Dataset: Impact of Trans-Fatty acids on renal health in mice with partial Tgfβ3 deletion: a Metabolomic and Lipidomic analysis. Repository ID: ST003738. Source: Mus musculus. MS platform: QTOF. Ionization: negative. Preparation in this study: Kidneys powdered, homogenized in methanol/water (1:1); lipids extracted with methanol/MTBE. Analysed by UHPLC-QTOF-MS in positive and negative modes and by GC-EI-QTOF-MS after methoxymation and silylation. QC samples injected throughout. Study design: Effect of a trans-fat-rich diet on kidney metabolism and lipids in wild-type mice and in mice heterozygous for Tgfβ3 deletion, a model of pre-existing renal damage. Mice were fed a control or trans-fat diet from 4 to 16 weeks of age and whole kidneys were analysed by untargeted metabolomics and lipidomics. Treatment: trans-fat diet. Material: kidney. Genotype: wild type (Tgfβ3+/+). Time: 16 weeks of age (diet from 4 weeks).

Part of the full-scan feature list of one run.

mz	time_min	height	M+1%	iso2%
223.028	15.59	2.9e4	-	-
91.022	15.59	5.3e3	-	-
979.449	15.59	4.0e3	-	-
225.026	15.59	3.9e3	-	-
834.527	15.61	4.0e4	43	-
912.467	15.61	2.9e4	45	25
911.461	15.61	1.9e4	-	-
897.486	15.61	4.7e3	60	20
766.542	15.62	6.8e5	47	10
902.513	15.62	8.1e3	53	-
980.454	15.64	7.2e3	55	-
224.029	15.66	6.3e3	-	-
765.584	15.77	1.1e4	-	-
808.606	15.82	7.5e3	50	-
922.577	15.82	6.3e3	-	-
830.593	15.84	1.1e5	44	-
764.581	15.84	2.5e4	-	-
814.594	15.84	5.9e3	-	-
898.578	15.84	5.7e3	57	24
854.593	15.86	1.1e5	48	-
886.606	15.92	5.0e3	-	-
700.529	15.96	2.9e4	45	-
976.131	15.97	8.1e3	84	71
680.057	15.99	4.6e3	-	-
839.600	16.07	2.7e4	-	-
702.539	16.09	5.3e3	31	-
838.597	16.14	5.7e4	-	-
906.583	16.17	3.6e3	-	-
812.550	16.21	8.9e3	42	-
803.628	16.22	1.5e4	57	19
772.398	16.24	6.5e3	48	44
753.474	16.26	4.3e3	-	-
878.602	16.27	3.9e4	51	35
782.426	16.34	5.3e3	-	-
919.467	16.37	3.5e3	-	-
842.531	16.39	8.0e3	53	-
920.473	16.39	5.2e3	51	33
774.546	16.41	1.3e5	47	-
792.558	16.42	2.5e4	48	-
806.591	16.42	1.7e4	47	-
790.597	16.51	5.9e4	44	-
856.602	16.56	1.6e4	48	-
726.544	16.57	2.0e4	45	-
750.546	16.59	1.3e5	44	10
818.532	16.59	7.7e3	53	16
895.467	16.59	4.1e3	-	-
788.546	16.61	2.3e4	43	-
896.472	16.61	5.3e3	42	33
858.593	16.61	4.2e3	45	-
744.555	16.66	1.3e4	49	-
840.607	16.71	8.2e3	45	16
881.610	16.74	6.9e3	-	-
790.383	16.77	3.5e3	43	-
779.489	16.81	4.9e3	55	17
799.417	16.81	4.3e3	-	-
788.385	16.82	4.4e3	53	-
800.414	16.82	4.0e3	-	-
808.442	16.84	7.1e3	47	-
794.570	16.87	1.1e4	46	17
798.414	16.87	8.5e3	-	-
832.442	16.89	4.1e3	56	-
822.414	16.91	5.3e3	47	43
904.617	16.92	3.8e3	-	-
864.612	17.01	1.6e4	57	18
829.644	17.02	3.3e4	55	15
832.608	17.07	4.3e4	47	16
606.039	17.11	6.0e3	-	-
892.618	17.14	1.5e4	51	24
116.929	17.16	4.5e3	-	-
1016.724	17.22	5.2e3	68	23
828.657	17.24	4.0e3	-	-
764.385	17.26	5.2e3	44	78
774.414	17.27	8.7e3	50	44
784.443	17.27	6.0e3	44	14
755.489	17.27	4.6e3	52	-
776.560	17.34	2.1e4	48	-
855.660	17.46	2.0e4	52	-
888.623	17.46	1.1e4	53	21
459.003	17.51	4.8e3	-	-
664.589	17.54	1.9e4	47	12
763.505	17.54	5.8e3	-	-
328.956	17.56	3.7e3	-	-
728.560	17.59	7.3e3	49	-
281.008	17.66	5.0e3	-	-
800.429	17.76	1.3e4	44	42
790.401	17.76	7.7e3	49	74
779.576	17.76	4.1e3	-	-
781.505	17.77	7.3e3	51	14
1052.149	17.79	4.3e3	-	-
690.604	17.82	1.4e4	47	14
834.458	17.84	1.6e4	54	16
810.456	17.84	1.1e4	52	25
805.505	17.84	1.1e4	52	19
779.503	17.84	5.8e3	53	-
789.527	17.84	4.1e3	60	76
824.430	17.86	1.9e4	52	44
814.401	17.86	1.1e4	46	71
820.479	17.86	5.6e3	51	22
1050.150	17.86	4.8e3	-	-
843.659	17.94	4.9e3	63	20
